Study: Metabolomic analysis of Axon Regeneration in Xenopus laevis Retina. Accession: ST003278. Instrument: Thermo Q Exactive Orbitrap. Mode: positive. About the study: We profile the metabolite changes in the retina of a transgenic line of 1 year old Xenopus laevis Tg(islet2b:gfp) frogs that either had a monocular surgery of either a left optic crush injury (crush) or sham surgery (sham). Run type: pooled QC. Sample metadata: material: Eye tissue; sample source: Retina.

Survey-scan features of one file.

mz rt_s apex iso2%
300.326 36 2.0e7 -
261.131 36 1.8e7 -
305.157 36 1.8e7 -
113.108 36 1.6e7 -
282.315 36 1.4e7 19
360.362 36 1.4e7 -
86.097 36 1.4e7 -
79.990 36 1.2e7 -
337.146 36 1.2e7 -
318.292 36 1.2e7 33
313.198 36 1.2e7 -
349.183 36 1.1e7 -
344.228 36 9.7e6 -
125.107 36 9.4e6 -
144.982 36 8.9e6 -
300.202 36 8.9e6 -
233.201 36 8.7e6 -
102.092 36 7.9e6 -
127.123 36 7.6e6 -
196.206 36 7.5e6 -
388.254 36 7.4e6 -
393.209 36 7.3e6 -
301.075 36 7.1e6 -
251.185 36 7.0e6 -
215.125 36 6.7e6 -
308.243 36 6.5e6 -
532.384 36 6.3e6 -
346.310 36 6.2e6 -
146.118 36 6.2e6 -
371.092 36 6.2e6 -
387.087 36 5.8e6 -
228.269 36 5.5e6 -
610.371 36 5.4e6 23
566.345 36 5.3e6 31
139.123 36 5.3e6 -
365.157 36 5.1e6 -
268.212 36 5.1e6 -
432.280 36 5.0e6 -
182.190 36 5.0e6 -
557.179 36 5.0e6 -
576.410 36 4.9e6 -
493.313 36 4.9e6 -
488.358 36 4.8e6 -
296.243 36 4.8e6 -
342.102 36 4.5e6 -
326.378 36 4.5e6 -
318.279 36 4.4e6 -
620.436 36 4.4e6 -
130.159 36 4.4e6 -
495.090 36 4.4e6 14
167.154 36 4.3e6 -
271.151 36 4.3e6 -
527.274 36 4.2e6 36
409.183 36 4.2e6 -
522.319 36 4.0e6 24
146.980 36 4.0e6 -
654.397 36 3.9e6 25
321.131 36 3.8e6 -
437.235 36 3.7e6 -
102.128 36 3.7e6 -
483.248 36 3.6e6 30
449.287 36 3.6e6 -
326.253 36 3.5e6 -
278.067 36 3.5e6 -
88.113 36 3.5e6 -
328.233 36 3.5e6 -
537.340 36 3.4e6 -
597.340 36 3.4e6 -
277.105 36 3.3e6 -
95.061 36 3.2e6 -
69.045 36 3.1e6 -
240.180 36 3.1e6 -
270.279 36 3.1e6 -
336.274 36 3.1e6 -
553.313 36 3.1e6 -
87.092 36 3.0e6 -
631.301 36 3.0e6 35
698.424 36 3.0e6 21
289.141 36 2.9e6 -
453.209 36 2.9e6 -
296.295 36 2.9e6 -
571.300 36 2.8e6 31
259.152 36 2.8e6 -
212.149 36 2.8e6 -
348.326 36 2.8e6 -
587.274 36 2.8e6 36
444.332 36 2.7e6 -
581.366 36 2.7e6 -
195.123 36 2.7e6 -
341.266 36 2.6e6 -
314.305 36 2.6e6 -
664.463 36 2.6e6 -
81.045 36 2.6e6 -
114.128 36 2.5e6 -
233.079 36 2.5e6 -
405.053 36 2.5e6 -
476.306 36 2.5e6 -
245.136 36 2.5e6 -
350.167 36 2.5e6 -
479.095 36 2.5e6 -
368.425 36 2.5e6 -
242.284 36 2.5e6 -
312.289 36 2.4e6 -
478.293 36 2.3e6 35
641.366 36 2.3e6 -
405.261 36 2.3e6 -
511.085 36 2.3e6 -
315.178 36 2.2e6 -
322.135 36 2.2e6 -
329.193 36 2.2e6 -
675.327 36 2.2e6 -
270.315 36 2.2e6 -
615.327 36 2.2e6 -
481.262 36 2.2e6 -
366.292 36 2.1e6 30
255.157 36 2.1e6 -
425.287 36 2.1e6 -
372.259 36 2.1e6 -
123.079 36 2.1e6 -
313.321 36 2.0e6 -
354.285 36 2.0e6 -
543.248 36 2.0e6 40
338.261 36 2.0e6 -
371.240 36 2.0e6 -
439.222 36 1.9e6 -
155.154 36 1.9e6 -
330.315 36 1.9e6 -
685.392 36 1.9e6 -
602.237 36 1.9e6 -
509.287 36 1.8e6 -
389.251 36 1.8e6 -
327.250 36 1.7e6 -
239.149 36 1.7e6 -
174.185 36 1.7e6 -
285.328 36 1.7e6 -
141.139 36 1.7e6 -
118.123 36 1.7e6 -
303.141 36 1.7e6 -
546.400 36 1.7e6 -
625.392 36 1.7e6 -
302.284 36 1.7e6 -
659.353 36 1.6e6 -
91.055 36 1.6e6 -
634.452 36 1.6e6 -
708.489 36 1.6e6 -
355.282 36 1.6e6 -
312.362 36 1.6e6 -
173.078 36 1.6e6 -
121.975 36 1.6e6 -
474.292 36 1.5e6 -
111.092 36 1.5e6 -
472.363 36 1.5e6 -
100.113 36 1.5e6 -
520.332 36 1.5e6 -
391.193 36 1.5e6 -
132.003 36 1.5e6 -
380.214 36 1.5e6 -
258.279 36 1.5e6 -
83.061 39 5.6e6 -
74.097 49 1.3e7 -
205.079 49 8.5e6 -
324.151 49 8.1e6 -
344.227 50 2.0e6 -
388.254 50 1.7e6 -
279.093 51 3.6e7 -
273.167 51 5.4e6 -
217.105 51 3.9e6 -
206.083 51 2.9e6 -
300.201 51 2.1e6 -
251.185 51 1.6e6 -
284.331 54 1.3e8 2
105.043 54 2.0e7 -
304.299 54 1.5e7 2
332.331 54 1.5e7 3
256.300 54 1.1e7 -
298.310 54 1.0e7 2
263.089 54 1.0e7 5
104.107 54 8.6e6 -
353.145 54 6.1e6 3
83.061 54 5.8e6 -
398.241 54 5.6e6 -
300.326 54 4.9e6 -
342.101 54 4.7e6 -
305.157 54 4.6e6 -
429.372 54 4.3e6 5
277.114 54 4.2e6 -
261.131 54 4.0e6 -
79.990 54 3.6e6 -
337.146 54 3.3e6 -
113.108 54 3.1e6 -
349.183 54 3.1e6 -
282.315 54 3.0e6 19
318.292 54 2.7e6 -
144.982 54 2.6e6 -
360.362 54 2.6e6 -
279.084 54 2.3e6 21
86.097 54 2.3e6 -
331.209 54 2.1e6 -
393.209 54 2.1e6 -
429.318 54 1.9e6 -
